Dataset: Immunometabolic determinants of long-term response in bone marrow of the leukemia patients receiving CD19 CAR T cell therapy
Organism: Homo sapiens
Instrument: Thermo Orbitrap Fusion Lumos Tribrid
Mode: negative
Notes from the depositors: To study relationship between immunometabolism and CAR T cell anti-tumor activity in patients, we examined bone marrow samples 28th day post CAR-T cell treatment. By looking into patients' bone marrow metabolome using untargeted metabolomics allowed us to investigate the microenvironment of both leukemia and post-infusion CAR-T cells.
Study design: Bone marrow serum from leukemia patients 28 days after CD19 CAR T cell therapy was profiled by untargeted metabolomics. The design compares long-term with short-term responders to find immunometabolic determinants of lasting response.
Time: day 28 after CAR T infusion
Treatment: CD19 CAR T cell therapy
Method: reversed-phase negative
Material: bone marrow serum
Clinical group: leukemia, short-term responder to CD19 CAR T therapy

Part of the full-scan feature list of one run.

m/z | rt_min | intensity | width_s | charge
197.8080 | 5.52 | 7.1e5 | 5 | -
736.0173 | 5.52 | 6.6e5 | 4 | 1
255.8224 | 5.52 | 6.3e5 | 9 | -
257.8194 | 5.52 | 5.8e5 | 10 | -
195.8110 | 5.52 | 5.7e5 | 5 | -
692.0535 | 5.52 | 5.4e5 | 3 | 1
544.9857 | 5.52 | 5.2e5 | 4 | 1
375.9432 | 5.52 | 4.6e5 | 4 | 1
357.9519 | 5.52 | 4.5e5 | 4 | -
551.0026 | 5.52 | 4.0e5 | 4 | 1
199.8051 | 5.52 | 3.9e5 | 5 | -
753.9805 | 5.52 | 3.7e5 | 3 | 1
636.9539 | 5.52 | 3.6e5 | 4 | 1
451.9391 | 5.52 | 3.6e5 | 5 | 1
381.9552 | 5.52 | 3.3e5 | 4 | -
405.9334 | 5.52 | 3.1e5 | 5 | 1
382.9554 | 5.52 | 3.1e5 | 4 | -
542.9674 | 5.52 | 2.1e5 | 4 | -
259.8162 | 5.52 | 2.0e5 | 10 | -
289.9685 | 5.52 | 2.0e5 | 5 | -
219.8456 | 5.53 | 3.6e5 | 88 | -
433.9337 | 5.53 | 2.8e5 | 5 | 1
225.0887 | 5.53 | 2.8e5 | 2 | -
420.9411 | 5.53 | 2.7e5 | 4 | -
221.0040 | 5.53 | 2.4e5 | 4 | -
221.8426 | 5.53 | 2.1e5 | 89 | -
361.1253 | 5.55 | 3.6e5 | 2 | -
587.1190 | 5.55 | 3.5e5 | 3 | -
649.0468 | 5.55 | 2.0e5 | 3 | -
609.1012 | 5.56 | 6.2e5 | 3 | -
501.0213 | 5.56 | 5.2e5 | 2 | -
424.0867 | 5.56 | 4.4e5 | 2 | -
456.0239 | 5.56 | 3.2e5 | 2 | -
414.0577 | 5.56 | 2.7e5 | 2 | -
165.0432 | 5.56 | 2.6e5 | 2 | -
232.9758 | 5.56 | 2.1e5 | 5 | -
371.0844 | 5.57 | 2.5e5 | 2 | -
382.1004 | 5.58 | 4.3e5 | 2 | -
211.0837 | 5.60 | 4.2e5 | 7 | -
229.8745 | 5.60 | 2.0e5 | 12 | -
157.0420 | 5.62 | 4.4e5 | 3 | -
327.0659 | 5.63 | 8.4e5 | 2 | 1
198.0232 | 5.63 | 5.3e5 | 2 | -
519.1345 | 5.65 | 2.7e5 | 2 | -
334.9114 | 5.65 | 2.4e5 | 12 | 1
398.1029 | 5.65 | 2.3e5 | 2 | -
559.0796 | 5.65 | 1.9e5 | 2 | -
487.1030 | 5.68 | 9.3e5 | 3 | 1
371.0844 | 5.68 | 8.0e5 | 2 | 1
317.0793 | 5.69 | 1.1e6 | 2 | 1
543.1357 | 5.69 | 2.0e5 | 3 | 1
218.9969 | 5.71 | 4.0e5 | 4 | 1
261.0074 | 5.71 | 3.1e5 | 3 | -
224.9885 | 5.72 | 9.1e5 | 3 | -
186.0772 | 5.72 | 6.1e5 | 3 | -
216.9810 | 5.72 | 2.4e5 | 6 | -
221.0933 | 5.72 | 2.3e5 | 2 | -
185.0432 | 5.73 | 7.8e5 | 3 | 1
298.9890 | 5.73 | 3.3e5 | 3 | -
247.0137 | 5.73 | 3.1e5 | 3 | -
261.9781 | 5.73 | 2.8e5 | 3 | -
309.0455 | 5.75 | 6.6e5 | 2 | -
303.0723 | 5.75 | 5.5e5 | 3 | 1
391.1120 | 5.75 | 3.9e5 | 2 | -
180.0290 | 5.75 | 3.0e5 | 2 | -
348.9905 | 5.75 | 2.9e5 | 2 | -
145.0506 | 5.76 | 9.0e5 | 3 | 1
355.0255 | 5.76 | 4.7e5 | 3 | -
501.6325 | 5.76 | 4.3e5 | 3 | 2
121.0444 | 5.76 | 3.8e5 | 17 | -
497.1421 | 5.76 | 3.7e5 | 3 | -
964.3262 | 5.76 | 2.9e5 | 3 | 1
673.1900 | 5.77 | 1.3e6 | 2 | -
150.0560 | 5.77 | 8.7e5 | 3 | 1
261.0411 | 5.77 | 8.3e5 | 3 | 1
116.0505 | 5.77 | 7.8e5 | 3 | -
151.0708 | 5.77 | 7.1e5 | 502 | -
481.6596 | 5.77 | 6.8e5 | 3 | 2
349.0127 | 5.77 | 6.1e5 | 3 | 1
333.0406 | 5.77 | 5.5e5 | 3 | 1
331.0218 | 5.77 | 5.4e5 | 3 | 1
583.0927 | 5.77 | 5.0e5 | 3 | 1
348.0050 | 5.77 | 5.0e5 | 3 | -
425.0086 | 5.77 | 4.7e5 | 3 | 1
507.0963 | 5.77 | 4.6e5 | 3 | -
329.0262 | 5.77 | 4.5e5 | 3 | -
356.0248 | 5.77 | 4.4e5 | 3 | -
491.1249 | 5.77 | 4.1e5 | 3 | -
225.0645 | 5.77 | 4.1e5 | 3 | -
552.0949 | 5.77 | 4.0e5 | 3 | -
142.0662 | 5.77 | 3.7e5 | 3 | -
489.1067 | 5.77 | 3.6e5 | 3 | -
231.0875 | 5.77 | 3.5e5 | 27 | 1
506.0891 | 5.77 | 3.4e5 | 3 | -
407.0035 | 5.77 | 3.4e5 | 3 | 1
300.0726 | 5.77 | 3.3e5 | 2 | -
339.0574 | 5.77 | 3.2e5 | 4 | 1
513.1100 | 5.77 | 3.0e5 | 2 | -
514.1096 | 5.77 | 2.9e5 | 2 | -
262.0332 | 5.77 | 2.6e5 | 2 | -
131.0350 | 5.77 | 2.3e5 | 26 | -
394.0104 | 5.77 | 2.1e5 | 3 | -
317.0630 | 5.77 | 2.1e5 | 3 | -
487.1123 | 5.77 | 2.1e5 | 2 | -
152.1168 | 5.78 | 4.9e5 | 5 | -
356.0988 | 5.80 | 6.2e5 | 3 | 1
176.0387 | 5.80 | 3.3e5 | 3 | -
262.9867 | 5.82 | 2.6e5 | 3 | -
343.0672 | 5.83 | 6.2e5 | 3 | 1
147.0663 | 5.84 | 1.1e6 | 3 | 1
324.0728 | 5.85 | 6.5e5 | 2 | 1
279.0985 | 5.85 | 6.5e5 | 3 | 1
261.0880 | 5.85 | 4.3e5 | 3 | -
331.0609 | 5.86 | 3.9e5 | 2 | -
161.0820 | 5.86 | 2.1e5 | 4 | -
380.9892 | 5.86 | 2.4e5 | 2 | -
247.0450 | 5.87 | 2.6e5 | 2 | -
426.1048 | 5.87 | 2.4e5 | 2 | -
465.1632 | 5.87 | 2.1e5 | 2 | -
165.0432 | 5.88 | 8.1e5 | 3 | 1
543.0363 | 5.88 | 5.8e5 | 2 | 1
328.0111 | 5.88 | 5.6e5 | 3 | -
180.0666 | 5.88 | 4.7e5 | 3 | -
413.9620 | 5.88 | 4.3e5 | 3 | 1
334.0050 | 5.88 | 3.0e5 | 3 | -
291.9957 | 5.88 | 2.9e5 | 3 | -
282.0053 | 5.88 | 2.4e5 | 3 | -
249.0381 | 5.88 | 2.3e5 | 3 | -
122.0248 | 5.88 | 2.1e5 | 4 | -
343.1035 | 5.89 | 2.4e5 | 3 | -
109.0295 | 5.90 | 6.9e5 | 5 | 1
254.0647 | 5.90 | 4.7e5 | 2 | -
294.0101 | 5.90 | 4.1e5 | 2 | -
218.9969 | 5.91 | 3.5e5 | 3 | -
324.0727 | 5.91 | 2.7e5 | 2 | -
259.1299 | 5.92 | 2.7e5 | 2 | -
224.0565 | 5.93 | 4.0e5 | 2 | -
370.0779 | 5.93 | 3.1e5 | 3 | -
157.0507 | 5.95 | 6.0e5 | 3 | -
578.1599 | 5.95 | 3.3e5 | 3 | -
127.0401 | 5.95 | 2.5e5 | 3 | -
379.0647 | 5.95 | 2.2e5 | 2 | -
288.9834 | 5.96 | 5.9e5 | 3 | -
411.1275 | 5.96 | 2.7e5 | 2 | -
119.0503 | 5.96 | 2.2e5 | 3 | -
249.0381 | 5.97 | 6.1e5 | 3 | -
325.9733 | 5.97 | 2.9e5 | 3 | -
255.8223 | 5.98 | 1.3e6 | 3 | -
257.8192 | 5.98 | 1.2e6 | 3 | -
160.8422 | 5.98 | 9.3e5 | 23 | -
209.0679 | 5.98 | 8.9e5 | 2 | -
162.8392 | 5.98 | 8.7e5 | 23 | -
197.8081 | 5.98 | 8.4e5 | 3 | -
219.8455 | 5.98 | 7.0e5 | 7 | -
195.8111 | 5.98 | 6.6e5 | 3 | -
178.9779 | 5.98 | 6.5e5 | 35 | -
205.8397 | 5.98 | 5.8e5 | 3 | -
207.8368 | 5.98 | 5.5e5 | 3 | -
221.8425 | 5.98 | 4.7e5 | 10 | -
259.8161 | 5.98 | 4.2e5 | 3 | -
246.9919 | 5.98 | 4.0e5 | 3 | -
199.8050 | 5.98 | 3.9e5 | 3 | -
265.0929 | 5.98 | 3.7e5 | 3 | -
164.8362 | 5.98 | 2.9e5 | 22 | -
157.8631 | 5.98 | 2.2e5 | 4 | -
132.8679 | 5.98 | 2.0e5 | 36 | -
227.8945 | 5.98 | 1.9e5 | 25 | -
209.8338 | 5.98 | 1.9e5 | 3 | -
206.9727 | 5.99 | 1.0e6 | 36 | 1
180.9735 | 5.99 | 7.6e5 | 36 | -
315.0723 | 5.99 | 6.3e5 | 3 | 1
256.9552 | 5.99 | 6.3e5 | 5 | -
225.8974 | 5.99 | 5.7e5 | 24 | -
215.8685 | 5.99 | 4.7e5 | 10 | -
217.8656 | 5.99 | 3.0e5 | 22 | -
230.9559 | 5.99 | 2.8e5 | 22 | -
125.8732 | 5.99 | 2.6e5 | 8 | -
265.8509 | 5.99 | 2.6e5 | 22 | -
222.0773 | 6.00 | 2.1e5 | 2 | -
143.0714 | 6.00 | 2.5e5 | 4 | -
187.0613 | 6.00 | 2.2e5 | 3 | -
233.0126 | 6.01 | 3.0e5 | 4 | -
259.1299 | 6.02 | 1.2e6 | 3 | 1
533.1505 | 6.02 | 3.4e5 | 2 | -
281.1119 | 6.02 | 2.3e5 | 2 | -
573.0959 | 6.02 | 2.1e5 | 2 | -
166.1325 | 6.04 | 1.1e6 | 3 | 1
369.0827 | 6.04 | 8.1e5 | 3 | 1
121.0444 | 6.04 | 3.5e5 | 11 | -
234.9919 | 6.04 | 1.9e5 | 3 | -
277.0863 | 6.05 | 9.1e5 | 3 | 1
298.1410 | 6.05 | 7.3e5 | 3 | -
925.4512 | 6.05 | 2.7e5 | 2 | 1
543.1359 | 6.05 | 2.6e5 | 4 | 1
319.1037 | 6.05 | 2.4e5 | 2 | -
481.1579 | 6.06 | 5.5e5 | 2 | 1
158.0824 | 6.07 | 4.1e5 | 3 | -
190.0544 | 6.07 | 3.3e5 | 3 | -
337.0567 | 6.07 | 5.7e5 | 3 | 1
230.9970 | 6.08 | 5.0e5 | 3 | 1
409.9880 | 6.12 | 2.7e5 | 3 | -
401.0405 | 6.12 | 2.0e5 | 3 | -
538.0750 | 6.13 | 1.0e6 | 2 | 1
333.0528 | 6.13 | 9.9e5 | 3 | 1
492.0696 | 6.13 | 5.7e5 | 2 | 1
578.0204 | 6.13 | 5.2e5 | 2 | 1
285.0615 | 6.13 | 4.3e5 | 3 | -
419.0038 | 6.13 | 3.8e5 | 3 | -
216.9812 | 6.13 | 3.4e5 | 3 | -
615.0105 | 6.13 | 3.0e5 | 2 | -
410.9956 | 6.13 | 2.9e5 | 3 | -
372.9978 | 6.13 | 2.4e5 | 3 | -
142.0663 | 6.15 | 2.1e5 | 3 | -
293.1144 | 6.15 | 1.0e6 | 3 | 1
203.9972 | 6.15 | 3.1e5 | 3 | -
156.0126 | 6.15 | 3.0e5 | 3 | -
295.1400 | 6.15 | 2.8e5 | 3 | -
328.1516 | 6.16 | 3.3e5 | 2 | -
334.0636 | 6.16 | 2.6e5 | 2 | -
447.0245 | 6.19 | 2.1e5 | 3 | -
331.1015 | 6.20 | 3.2e5 | 3 | -
188.0354 | 6.20 | 2.2e5 | 2 | -
144.0455 | 6.20 | 2.1e5 | 3 | -
197.8081 | 6.22 | 4.5e5 | 4 | -
195.8110 | 6.22 | 3.7e5 | 4 | -
261.0074 | 6.22 | 2.3e5 | 3 | -
199.8050 | 6.22 | 2.0e5 | 4 | -
371.0984 | 6.24 | 3.9e5 | 2 | 1
246.9918 | 6.24 | 2.7e5 | 3 | -
534.2572 | 6.25 | 3.7e5 | 2 | 1
490.1291 | 6.25 | 5.2e5 | 3 | 1
296.0712 | 6.25 | 4.8e5 | 3 | 1
170.8333 | 6.28 | 2.7e5 | 6 | -
229.8743 | 6.29 | 3.6e5 | 24 | -
182.0459 | 6.29 | 3.5e5 | 3 | -
1075.5173 | 6.29 | 3.5e5 | 2 | 1
367.1034 | 6.29 | 2.3e5 | 3 | -
334.9114 | 6.30 | 2.5e5 | 35 | -
1204.5604 | 6.32 | 1.1e6 | 2 | 1
519.1446 | 6.32 | 6.9e5 | 2 | -
632.7416 | 6.32 | 6.8e5 | 2 | 2
339.1662 | 6.32 | 6.1e5 | 2 | -
628.2336 | 6.32 | 3.5e5 | 2 | 2
308.0779 | 6.32 | 2.7e5 | 2 | -
623.7591 | 6.32 | 2.6e5 | 2 | 2
533.1603 | 6.33 | 1.1e6 | 2 | 1
684.7952 | 6.33 | 6.2e5 | 2 | 2
341.0880 | 6.34 | 1.1e6 | 2 | 1
498.2573 | 6.34 | 5.6e5 | 2 | -
1040.4781 | 6.34 | 3.3e5 | 2 | -
261.1244 | 6.34 | 2.1e5 | 2 | -
375.1274 | 6.36 | 5.7e5 | 3 | -
171.0123 | 6.37 | 1.3e6 | 3 | 1
159.0664 | 6.37 | 6.7e5 | 6 | 1
357.0828 | 6.37 | 4.1e5 | 3 | -
188.0929 | 6.37 | 2.7e5 | 2 | -
285.9836 | 6.38 | 8.6e5 | 3 | -
308.0091 | 6.38 | 5.7e5 | 3 | -
236.0096 | 6.38 | 5.2e5 | 3 | -
447.0790 | 6.38 | 2.5e5 | 2 | -
238.0067 | 6.38 | 2.0e5 | 3 | -
322.9736 | 6.39 | 9.4e5 | 3 | 1
330.0961 | 6.39 | 9.3e5 | 2 | -
199.8050 | 6.39 | 8.3e5 | 4 | -
277.9758 | 6.39 | 6.9e5 | 3 | -
368.9789 | 6.39 | 6.5e5 | 3 | 1
398.9039 | 6.39 | 5.7e5 | 2 | -
342.8867 | 6.39 | 4.4e5 | 2 | -
465.0422 | 6.39 | 3.7e5 | 2 | -
400.9010 | 6.39 | 3.6e5 | 2 | -
314.0262 | 6.39 | 3.6e5 | 3 | -
348.9214 | 6.39 | 3.4e5 | 3 | -
419.0368 | 6.39 | 3.3e5 | 2 | -
176.9981 | 6.39 | 3.1e5 | 39 | -
340.0256 | 6.39 | 2.8e5 | 3 | -
296.9503 | 6.39 | 2.5e5 | 2 | -
358.9502 | 6.39 | 2.5e5 | 3 | -
132.0455 | 6.39 | 2.3e5 | 3 | -
416.0471 | 6.39 | 2.2e5 | 2 | -
305.9902 | 6.39 | 2.1e5 | 3 | -
303.9238 | 6.39 | 2.1e5 | 2 | -
350.9184 | 6.39 | 2.1e5 | 2 | -
381.9716 | 6.39 | 2.0e5 | 3 | -
369.0827 | 6.40 | 1.2e6 | 2 | 1
762.2811 | 6.40 | 5.8e5 | 2 | 2
197.0432 | 6.40 | 5.3e5 | 5 | 1
757.7733 | 6.40 | 4.6e5 | 3 | 2
282.9938 | 6.40 | 4.6e5 | 4 | -
753.2989 | 6.40 | 3.9e5 | 3 | -
319.9838 | 6.40 | 3.8e5 | 4 | -
388.0975 | 6.40 | 2.9e5 | 2 | -
750.2919 | 6.40 | 2.8e5 | 2 | -
446.1825 | 6.40 | 2.2e5 | 2 | -
165.0194 | 6.41 | 7.5e5 | 14 | 1
773.2723 | 6.41 | 2.0e5 | 2 | 2
424.0944 | 6.41 | 2.0e5 | 4 | -
476.1928 | 6.43 | 6.6e5 | 2 | 1
603.2513 | 6.43 | 3.2e5 | 2 | -
131.0714 | 6.43 | 2.5e5 | 3 | -
393.0618 | 6.43 | 1.9e5 | 2 | -
145.0619 | 6.44 | 1.0e6 | 2 | -
331.0914 | 6.44 | 9.3e5 | 2 | 1
417.0424 | 6.44 | 3.1e5 | 3 | -
371.0365 | 6.44 | 2.5e5 | 2 | -
363.0288 | 6.44 | 2.4e5 | 3 | -
321.0625 | 6.44 | 2.3e5 | 2 | -
238.0698 | 6.44 | 1.3e6 | 3 | 1
324.0206 | 6.44 | 1.1e6 | 3 | -
196.0438 | 6.44 | 8.8e5 | 2 | -
361.0103 | 6.44 | 6.8e5 | 3 | -
181.0203 | 6.44 | 6.7e5 | 2 | -
300.0402 | 6.44 | 3.5e5 | 3 | -
330.9241 | 6.44 | 2.9e5 | 2 | -
332.9210 | 6.44 | 2.9e5 | 2 | -
138.0019 | 6.44 | 2.9e5 | 2 | -
316.0127 | 6.44 | 2.6e5 | 3 | -
343.9882 | 6.44 | 2.5e5 | 2 | -
383.1923 | 6.45 | 8.8e5 | 2 | 1
371.0984 | 6.45 | 2.2e5 | 3 | -
949.3907 | 6.47 | 2.0e5 | 2 | -
261.0074 | 6.49 | 8.2e5 | 3 | 1
769.3505 | 6.49 | 3.0e5 | 3 | -
763.3272 | 6.49 | 2.8e5 | 3 | -
185.0390 | 6.50 | 1.1e6 | 3 | -
460.1037 | 6.50 | 5.8e5 | 3 | 1
419.1541 | 6.50 | 4.8e5 | 3 | -
450.0749 | 6.50 | 3.8e5 | 3 | -
482.0854 | 6.50 | 3.0e5 | 3 | -
355.1034 | 6.50 | 2.1e5 | 3 | -
817.8097 | 6.51 | 9.2e5 | 2 | 2
837.7827 | 6.51 | 3.3e5 | 2 | 2
833.2753 | 6.51 | 3.0e5 | 2 | 2
178.2957 | 6.51 | 2.3e5 | 5 | -
320.0160 | 6.52 | 2.4e5 | 2 | 1
399.1662 | 6.53 | 2.9e5 | 2 | -
182.0281 | 6.53 | 2.6e5 | 2 | -
466.0539 | 6.54 | 6.9e5 | 2 | 1
486.0826 | 6.54 | 5.3e5 | 2 | -
230.9969 | 6.54 | 4.7e5 | 4 | -
561.1550 | 6.55 | 2.9e5 | 2 | -
835.3484 | 6.55 | 2.4e5 | 2 | -
486.0358 | 6.56 | 1.0e6 | 3 | 1
218.9969 | 6.56 | 1.0e6 | 4 | 1
558.0350 | 6.56 | 9.1e5 | 2 | 1
564.0518 | 6.56 | 7.6e5 | 3 | 1
156.0125 | 6.56 | 7.5e5 | 2 | -
910.0731 | 6.56 | 5.3e5 | 2 | -
450.0591 | 6.56 | 4.8e5 | 5 | 1
215.0924 | 6.56 | 4.5e5 | 15 | -
603.9979 | 6.56 | 4.5e5 | 3 | 1
510.0105 | 6.56 | 4.2e5 | 3 | -
947.1304 | 6.56 | 4.0e5 | 2 | -
535.0142 | 6.56 | 3.7e5 | 2 | -
501.1436 | 6.56 | 3.6e5 | 3 | 1
534.0147 | 6.56 | 3.3e5 | 2 | -
622.9823 | 6.56 | 3.2e5 | 2 | -
552.9421 | 6.56 | 3.1e5 | 2 | -
640.9873 | 6.56 | 2.8e5 | 2 | 1
554.9389 | 6.56 | 2.6e5 | 2 | -
562.9706 | 6.56 | 2.6e5 | 3 | -
567.9946 | 6.56 | 2.3e5 | 2 | -
544.0465 | 6.56 | 2.2e5 | 3 | -
518.0467 | 6.56 | 2.2e5 | 4 | -
626.0229 | 6.56 | 2.0e5 | 3 | -
585.9926 | 6.56 | 1.9e5 | 3 | -
427.2195 | 6.57 | 8.4e5 | 2 | -
575.1705 | 6.57 | 6.3e5 | 2 | 1
294.0556 | 6.57 | 5.5e5 | 3 | 1
525.9812 | 6.57 | 2.3e5 | 3 | -
757.8304 | 6.58 | 1.0e6 | 2 | 2
180.0667 | 6.58 | 5.2e5 | 2 | -
649.2847 | 6.58 | 4.8e5 | 2 | 1
580.1223 | 6.58 | 2.4e5 | 4 | -
1402.0010 | 6.58 | 2.2e5 | 2 | -
273.0074 | 6.59 | 4.7e5 | 3 | -
275.0231 | 6.59 | 3.0e5 | 2 | -
194.0459 | 6.60 | 5.2e5 | 3 | -
1089.4133 | 6.61 | 8.9e5 | 2 | 1
463.1804 | 6.61 | 2.3e5 | 2 | -
282.9938 | 6.62 | 1.1e6 | 4 | 1
281.1005 | 6.62 | 9.6e5 | 3 | -
319.9837 | 6.62 | 8.1e5 | 4 | 1
259.0135 | 6.62 | 4.9e5 | 4 | -
187.0144 | 6.62 | 3.6e5 | 4 | -
274.9859 | 6.62 | 2.7e5 | 5 | -
273.9781 | 6.62 | 2.3e5 | 4 | -
367.0514 | 6.62 | 2.1e5 | 2 | -
236.9884 | 6.62 | 2.0e5 | 4 | -
424.0436 | 6.63 | 1.0e6 | 2 | 1
373.0459 | 6.63 | 7.1e5 | 2 | 1
468.0837 | 6.63 | 5.8e5 | 3 | -
378.0377 | 6.63 | 5.6e5 | 3 | -
462.0958 | 6.63 | 5.0e5 | 2 | -
514.0596 | 6.63 | 4.8e5 | 2 | -
657.0854 | 6.63 | 4.6e5 | 2 | -
500.9785 | 6.63 | 4.2e5 | 2 | -
463.9887 | 6.63 | 4.1e5 | 2 | -
346.0270 | 6.63 | 3.8e5 | 2 | -
552.1414 | 6.63 | 3.3e5 | 2 | -
440.1138 | 6.63 | 2.9e5 | 2 | -
